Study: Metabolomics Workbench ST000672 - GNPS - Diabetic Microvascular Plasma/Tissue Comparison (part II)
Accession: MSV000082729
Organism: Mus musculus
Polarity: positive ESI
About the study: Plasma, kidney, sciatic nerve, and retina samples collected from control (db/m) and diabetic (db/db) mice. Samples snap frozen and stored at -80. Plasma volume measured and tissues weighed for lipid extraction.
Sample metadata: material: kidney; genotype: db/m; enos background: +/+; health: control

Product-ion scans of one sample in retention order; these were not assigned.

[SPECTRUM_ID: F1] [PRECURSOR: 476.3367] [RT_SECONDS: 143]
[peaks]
'149.1354' '86'
'151.1491' '91'
'167.1415' '81'
'195.1364' '905'
'347.1836' '788'
'403.2465' '819'
'441.3024' '60'
'458.3590' '102'
'459.3062' '686'
'476.3344' '999'

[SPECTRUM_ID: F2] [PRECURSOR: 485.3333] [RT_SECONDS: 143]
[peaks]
'305.2346' '166'
'324.3297' '152'
'342.3078' '245'
'343.3102' '147'
'344.3134' '341'
'365.2596' '136'
'427.3848' '108'
'467.3178' '203'
'467.3436' '90'
'485.3318' '999'

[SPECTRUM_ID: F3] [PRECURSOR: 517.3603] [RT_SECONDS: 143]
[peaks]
'59.0623' '70'
'59.0718' '14'
'184.0742' '67'
'500.1675' '56'
'517.3659' '999'

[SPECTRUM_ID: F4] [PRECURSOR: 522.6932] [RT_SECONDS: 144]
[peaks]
'403.2028' '915'
'459.2078' '815'
'459.2260' '815'
'460.2211' '999'
'491.7946' '933'
'492.2968' '884'
'500.7944' '745'
'501.2927' '785'
'506.3510' '434'
'506.3662' '631'

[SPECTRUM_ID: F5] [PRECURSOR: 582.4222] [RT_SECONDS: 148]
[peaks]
'184.0731' '110'
'506.3592' '70'
'524.3703' '999'
'582.4224' '133'

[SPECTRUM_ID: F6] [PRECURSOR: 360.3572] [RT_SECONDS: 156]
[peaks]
'58.0686' '90'
'88.1125' '63'
'91.0557' '259'
'105.0342' '272'
'163.0752' '999'
'184.0699' '64'
'268.2983' '734'
'342.2613' '73'
'343.1595' '316'
'351.2490' '83'

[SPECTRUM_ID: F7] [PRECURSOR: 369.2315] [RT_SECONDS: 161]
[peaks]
'59.0576' '47'
'88.1117' '248'
'147.1157' '99'
'295.1966' '429'
'309.2087' '999'
'309.2865' '107'
'310.2823' '688'
'351.3194' '76'

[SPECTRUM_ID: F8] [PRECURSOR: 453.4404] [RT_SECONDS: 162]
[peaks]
'88.1157' '87'
'100.1131' '456'
'101.1116' '56'
'184.0727' '184'
'319.3025' '106'
'336.3304' '184'
'354.3455' '210'
'393.1570' '59'
'393.2326' '59'
'453.4410' '999'

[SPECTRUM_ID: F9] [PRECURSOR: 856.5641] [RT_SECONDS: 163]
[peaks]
'184.0722' '109'
'794.5701' '6'
'797.4437' '11'
'820.5389' '24'
'838.5566' '172'
'856.5650' '999'

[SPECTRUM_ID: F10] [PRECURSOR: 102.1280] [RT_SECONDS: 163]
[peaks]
'57.0746' '12'
'58.0681' '19'
'60.0475' '375'
'60.0842' '298'
'102.1295' '999'

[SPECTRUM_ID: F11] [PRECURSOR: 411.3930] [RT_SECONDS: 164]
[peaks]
'59.0644' '386'
'184.0722' '190'
'296.1916' '107'
'310.1729' '219'
'349.3075' '175'
'351.2689' '117'
'352.3569' '117'
'353.2981' '117'
'393.3700' '185'
'411.3955' '999'

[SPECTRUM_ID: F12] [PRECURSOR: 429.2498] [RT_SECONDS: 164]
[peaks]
'88.1123' '42'
'184.0775' '40'
'295.1958' '999'
'309.2056' '91'
'369.2200' '43'
'369.2383' '69'
'412.3916' '30'
'429.2498' '764'

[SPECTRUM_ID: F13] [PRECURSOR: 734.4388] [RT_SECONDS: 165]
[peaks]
'184.0714' '145'
'515.3700' '119'
'551.3679' '157'
'551.4135' '12'
'656.3871' '77'
'674.3975' '12'
'674.4605' '19'
'675.3609' '180'
'676.4543' '50'
'734.4330' '999'

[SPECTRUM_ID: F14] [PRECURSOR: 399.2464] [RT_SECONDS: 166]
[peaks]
'88.1140' '58'
'184.0722' '120'
'199.0754' '149'
'256.9682' '179'
'299.1582' '296'
'338.9552' '72'
'338.9689' '377'
'354.3206' '61'
'381.3077' '230'
'399.2505' '999'

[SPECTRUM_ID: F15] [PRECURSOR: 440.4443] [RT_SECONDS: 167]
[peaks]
'88.1130' '983'
'100.1159' '353'
'184.0723' '108'
'380.2507' '321'
'405.3841' '111'
'422.3414' '226'
'423.3436' '113'
'423.3600' '113'
'423.3835' '207'
'440.4388' '999'

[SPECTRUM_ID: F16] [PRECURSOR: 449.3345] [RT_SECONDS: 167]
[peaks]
'59.0632' '240'
'59.0704' '56'
'59.0791' '38'
'109.1018' '42'
'127.0855' '34'
'184.0704' '131'
'184.0804' '27'
'362.2176' '76'
'431.3692' '21'
'449.3411' '999'

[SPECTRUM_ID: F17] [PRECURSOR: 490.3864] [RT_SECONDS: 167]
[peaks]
'55.0607' '79'
'100.1134' '505'
'184.0716' '62'
'430.2574' '63'
'447.2561' '32'
'447.2852' '112'
'447.3143' '48'
'455.3396' '65'
'473.3300' '99'
'490.3826' '999'

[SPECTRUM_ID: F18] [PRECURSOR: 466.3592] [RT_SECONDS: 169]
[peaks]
'155.0109' '32'
'294.3157' '999'
'312.3268' '537'
'392.2908' '120'
'423.2869' '42'
'448.3171' '435'

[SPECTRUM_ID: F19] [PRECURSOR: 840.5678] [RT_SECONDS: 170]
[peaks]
'184.0726' '111'
'637.4875' '10'
'782.4727' '13'
'782.5160' '25'
'782.5673' '12'
'804.5200' '9'
'804.5593' '18'
'822.4718' '20'
'822.5561' '109'
'840.5657' '999'

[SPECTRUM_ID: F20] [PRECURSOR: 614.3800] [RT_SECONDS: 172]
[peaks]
'176.0996' '26'
'232.0670' '20'
'341.3063' '123'
'348.1190' '12'
'395.3032' '37'
'395.3170' '13'
'447.3451' '112'
'510.2797' '15'
'516.4052' '20'
'614.3796' '999'

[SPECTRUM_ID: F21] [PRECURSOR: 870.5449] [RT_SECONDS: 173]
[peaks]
'184.0722' '115'
'808.5386' '6'
'812.5137' '8'
'816.5149' '10'
'824.5118' '14'
'834.5217' '137'
'852.5276' '146'
'867.7625' '11'
'867.7939' '6'
'870.5441' '999'

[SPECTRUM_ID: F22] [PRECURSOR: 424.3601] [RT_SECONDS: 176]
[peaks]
'88.1126' '168'
'133.0938' '128'
'184.0764' '307'
'239.1483' '999'
'315.2664' '108'
'323.2237' '579'
'323.2400' '184'
'325.2832' '249'
'407.3141' '141'
'407.3319' '334'

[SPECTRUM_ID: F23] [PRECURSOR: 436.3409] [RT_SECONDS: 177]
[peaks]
'149.0186' '292'
'184.0713' '510'
'261.1520' '238'
'335.2197' '154'
'353.1788' '277'
'391.2849' '604'
'391.2992' '208'
'419.2588' '259'
'419.3369' '172'
'436.3395' '999'

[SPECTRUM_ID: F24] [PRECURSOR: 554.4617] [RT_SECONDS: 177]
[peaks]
'207.0325' '152'
'223.0634' '251'
'266.9985' '227'
'281.0520' '256'
'297.0778' '107'
'355.0681' '724'
'371.1013' '999'
'537.1396' '75'
'537.4391' '85'
'554.4647' '118'

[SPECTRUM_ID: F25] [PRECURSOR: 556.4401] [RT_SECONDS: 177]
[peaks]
'223.0665' '97'
'355.0709' '111'
'356.0654' '132'
'357.0691' '230'
'371.1035' '110'
'371.2298' '301'
'373.0964' '240'
'373.1143' '113'
'521.1436' '112'
'556.4393' '999'

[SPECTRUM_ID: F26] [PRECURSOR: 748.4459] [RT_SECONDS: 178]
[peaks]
'184.0754' '52'
'385.2834' '20'
'565.3826' '168'
'688.3873' '27'
'689.3810' '250'
'690.4218' '15'
'712.4647' '19'
'712.4988' '39'
'730.5063' '16'
'748.4494' '999'

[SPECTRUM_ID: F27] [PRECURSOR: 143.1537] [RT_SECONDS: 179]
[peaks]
'59.0632' '130'
'60.0493' '6'
'60.0831' '7'
'84.0836' '60'
'101.1091' '116'
'101.9525' '9'
'102.0944' '20'
'125.1081' '9'
'143.1553' '999'

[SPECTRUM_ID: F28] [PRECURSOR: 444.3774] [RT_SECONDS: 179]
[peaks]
'59.0635' '335'
'184.0732' '65'
'277.2091' '36'
'310.2138' '37'
'315.1885' '77'
'323.2206' '50'
'324.2282' '252'
'384.2576' '78'
'427.3130' '87'
'444.3808' '999'

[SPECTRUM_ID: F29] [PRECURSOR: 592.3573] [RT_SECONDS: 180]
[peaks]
'127.0459' '21'
'184.0680' '21'
'201.0761' '165'
'294.3214' '49'
'307.2953' '21'
'392.2921' '432'
'451.3385' '36'
'532.3419' '37'
'574.3605' '19'
'592.3617' '999'

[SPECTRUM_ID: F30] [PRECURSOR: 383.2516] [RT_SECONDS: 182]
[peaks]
'323.2261' '999'
'383.2557' '273'

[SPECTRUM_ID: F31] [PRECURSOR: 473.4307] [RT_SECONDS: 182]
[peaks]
'88.0792' '44'
'88.1136' '815'
'184.0723' '111'
'413.2503' '72'
'413.2694' '252'
'413.2954' '36'
'473.4250' '999'

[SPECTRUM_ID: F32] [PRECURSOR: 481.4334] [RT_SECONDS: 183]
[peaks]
'59.0643' '336'
'323.2241' '999'
'339.2068' '230'
'347.2395' '233'
'380.2011' '325'
'421.1649' '171'
'421.1881' '171'
'421.2309' '256'
'421.3011' '342'
'463.4103' '358'

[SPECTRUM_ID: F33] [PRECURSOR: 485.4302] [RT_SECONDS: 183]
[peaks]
'83.0882' '69'
'100.1131' '333'
'323.2260' '355'
'324.2293' '731'
'384.2399' '62'
'384.2630' '100'
'425.3275' '98'
'468.2798' '666'
'468.3477' '69'
'485.4271' '999'

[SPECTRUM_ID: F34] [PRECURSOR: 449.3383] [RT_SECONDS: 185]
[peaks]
'59.0627' '497'
'104.9940' '178'
'184.0939' '38'
'315.2228' '49'
'315.2376' '74'
'367.2812' '999'
'389.2606' '734'
'405.2636' '280'

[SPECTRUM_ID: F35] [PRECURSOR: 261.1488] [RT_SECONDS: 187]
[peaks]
'98.9758' '999'
'99.9790' '306'
'140.0027' '526'
'141.0053' '182'
'141.0422' '182'
'159.0334' '482'
'160.0003' '193'
'160.0322' '387'
'177.0699' '152'
'200.0650' '432'

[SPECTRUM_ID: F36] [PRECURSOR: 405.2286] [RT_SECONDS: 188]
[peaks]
'59.0661' '126'
'184.0776' '53'
'239.1593' '81'
'323.2017' '35'
'323.2297' '999'
'327.2942' '47'
'345.2185' '280'
'364.2526' '50'
'370.3088' '101'
'388.3084' '78'

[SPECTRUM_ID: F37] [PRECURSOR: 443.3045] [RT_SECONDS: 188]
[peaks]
'309.2088' '259'
'323.2242' '999'
'341.2384' '33'
'383.2495' '202'

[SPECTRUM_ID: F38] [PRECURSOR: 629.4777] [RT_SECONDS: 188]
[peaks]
'146.9734' '8'
'457.2676' '40'
'457.7582' '40'
'487.8099' '14'
'552.2092' '44'
'569.3215' '22'
'570.3373' '82'
'611.3946' '58'
'612.4158' '23'
'629.4796' '999'

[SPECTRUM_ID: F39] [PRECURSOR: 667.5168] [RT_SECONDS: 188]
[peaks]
'184.0741' '11'
'309.2089' '223'
'323.2243' '279'
'365.2350' '12'
'383.2448' '45'
'510.3892' '9'
'607.4036' '9'
'607.4910' '239'
'632.4131' '14'
'667.5152' '999'

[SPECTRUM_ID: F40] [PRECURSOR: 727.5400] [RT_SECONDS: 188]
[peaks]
'309.2089' '167'
'323.2247' '130'
'383.2474' '77'
'443.2657' '174'
'607.4949' '155'
'667.5159' '999'
'727.5403' '79'

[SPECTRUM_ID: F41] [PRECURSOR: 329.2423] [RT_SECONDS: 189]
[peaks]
'80.9751' '20'
'98.9849' '181'
'174.9904' '67'
'176.9933' '59'
'193.1232' '20'
'251.0130' '40'
'252.9984' '77'
'311.1932' '11'
'312.1747' '22'
'329.2444' '999'

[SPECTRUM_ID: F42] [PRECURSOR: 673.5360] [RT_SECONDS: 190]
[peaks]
'329.2424' '999'
'367.2825' '183'
'389.2605' '32'
'613.4933' '42'
'673.5323' '543'

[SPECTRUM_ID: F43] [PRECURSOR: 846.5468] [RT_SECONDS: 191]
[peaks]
'184.0736' '116'
'669.4734' '40'
'687.4896' '14'
'705.4874' '19'
'728.4420' '38'
'787.4413' '15'
'787.4786' '24'
'810.4818' '27'
'828.5254' '158'
'846.5428' '999'

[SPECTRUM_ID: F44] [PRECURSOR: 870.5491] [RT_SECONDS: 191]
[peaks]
'184.0733' '132'
'698.4777' '10'
'712.4824' '9'
'794.4882' '19'
'811.4614' '7'
'834.5246' '26'
'836.5359' '13'
'852.5335' '142'
'867.7486' '10'
'870.5455' '999'

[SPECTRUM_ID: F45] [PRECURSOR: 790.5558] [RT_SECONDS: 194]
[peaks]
'184.0733' '109'
'446.2400' '10'
'605.5491' '18'
'607.4282' '23'
'649.4526' '7'
'649.5013' '15'
'731.4251' '38'
'754.5076' '22'
'772.5425' '144'
'790.5482' '999'

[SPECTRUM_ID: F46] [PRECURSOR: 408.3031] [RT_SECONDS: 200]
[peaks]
'71.0875' '31'
'113.1324' '35'
'136.0450' '64'
'149.0235' '999'
'167.0332' '152'
'221.1765' '59'
'250.1740' '69'
'261.1472' '54'
'279.1593' '106'
'391.2868' '725'

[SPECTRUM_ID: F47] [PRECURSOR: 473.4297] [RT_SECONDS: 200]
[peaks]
'83.0647' '43'
'88.1124' '171'
'184.0768' '51'
'353.2195' '106'
'413.2243' '133'
'413.2657' '999'
'413.2896' '57'
'473.4235' '173'

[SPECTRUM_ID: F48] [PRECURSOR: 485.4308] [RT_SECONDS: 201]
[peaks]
'59.0655' '730'
'83.0827' '113'
'100.1135' '999'
'197.0750' '434'
'323.2282' '334'
'324.2366' '668'
'365.2188' '473'
'395.2904' '123'
'425.3405' '765'
'476.3047' '270'

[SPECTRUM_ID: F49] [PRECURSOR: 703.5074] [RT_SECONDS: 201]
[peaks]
'89.0591' '16'
'133.0845' '25'
'177.1170' '24'
'184.0738' '236'
'309.1970' '20'
'355.8012' '20'
'562.4200' '43'
'694.9938' '112'
'695.5336' '36'
'703.4983' '999'

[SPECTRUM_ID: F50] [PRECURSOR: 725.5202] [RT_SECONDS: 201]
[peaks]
'184.0732' '999'
'185.0745' '111'
'335.1131' '135'
'335.1294' '478'
'413.2682' '563'
'542.4381' '138'
'542.4996' '138'
'665.3727' '114'
'666.3725' '153'
'666.4772' '406'

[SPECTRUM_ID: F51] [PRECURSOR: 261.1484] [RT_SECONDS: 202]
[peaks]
'98.9770' '999'
'99.9798' '205'
'140.0023' '398'
'141.0022' '116'
'141.0367' '209'
'158.9941' '98'
'159.0321' '222'
'160.0005' '247'
'160.0358' '333'
'201.0237' '55'

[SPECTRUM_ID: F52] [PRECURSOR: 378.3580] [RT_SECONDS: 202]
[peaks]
'57.0712' '39'
'71.0875' '40'
'100.1118' '38'
'119.0725' '31'
'137.0826' '71'
'256.9601' '114'
'257.9682' '100'
'279.0948' '116'
'361.3300' '999'
'378.3579' '184'

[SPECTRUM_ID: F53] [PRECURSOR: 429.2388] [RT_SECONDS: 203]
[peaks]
'165.0917' '19'
'184.0731' '110'
'411.2813' '44'
'429.2359' '999'

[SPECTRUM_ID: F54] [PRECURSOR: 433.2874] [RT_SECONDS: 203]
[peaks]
'184.0703' '44'
'188.0970' '65'
'203.1160' '54'
'216.1415' '70'
'351.0358' '36'
'373.2867' '37'
'375.2056' '120'
'377.2163' '102'
'416.2581' '58'
'433.2861' '999'

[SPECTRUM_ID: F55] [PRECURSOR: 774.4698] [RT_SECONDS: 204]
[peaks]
'184.0733' '50'
'383.3156' '17'
'384.3174' '21'
'591.4005' '135'
'615.4760' '11'
'633.4640' '12'
'715.3926' '160'
'715.4351' '14'
'756.5223' '44'
'774.4674' '999'

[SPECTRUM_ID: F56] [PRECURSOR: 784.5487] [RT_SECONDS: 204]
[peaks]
'184.0736' '138'
'599.4998' '16'
'643.4562' '26'
'725.4164' '11'
'726.4592' '8'
'748.4664' '8'
'748.5208' '35'
'766.5380' '154'
'781.9635' '8'
'784.5407' '999'

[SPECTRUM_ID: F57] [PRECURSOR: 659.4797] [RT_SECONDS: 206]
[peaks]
'133.0877' '48'
'177.1130' '58'
'221.1467' '31'
'515.2956' '44'
'518.4048' '44'
'524.8344' '38'
'574.3790' '64'
'651.0054' '42'
'651.4764' '42'
'659.4745' '999'

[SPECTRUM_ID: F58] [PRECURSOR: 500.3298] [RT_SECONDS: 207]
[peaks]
'59.0632' '527'
'102.1301' '295'
'179.0700' '528'
'269.2257' '338'
'343.9587' '255'
'361.2735' '326'
'373.9691' '265'
'374.9550' '266'
'374.9782' '199'
'465.2969' '999'

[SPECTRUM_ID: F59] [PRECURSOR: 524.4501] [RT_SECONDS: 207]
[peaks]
'104.1075' '139'
'116.1048' '40'
'124.9993' '67'
'133.0858' '86'
'184.0719' '867'
'283.1747' '57'
'489.4302' '60'
'506.3627' '254'
'507.4295' '520'
'524.4466' '999'

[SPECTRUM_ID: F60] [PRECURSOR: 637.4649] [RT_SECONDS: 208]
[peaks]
'89.0584' '21'
'133.0866' '45'
'184.0729' '30'
'265.1679' '24'
'353.2176' '18'
'496.4119' '47'
'619.3878' '42'
'628.9579' '158'
'629.4468' '20'
'637.4666' '999'
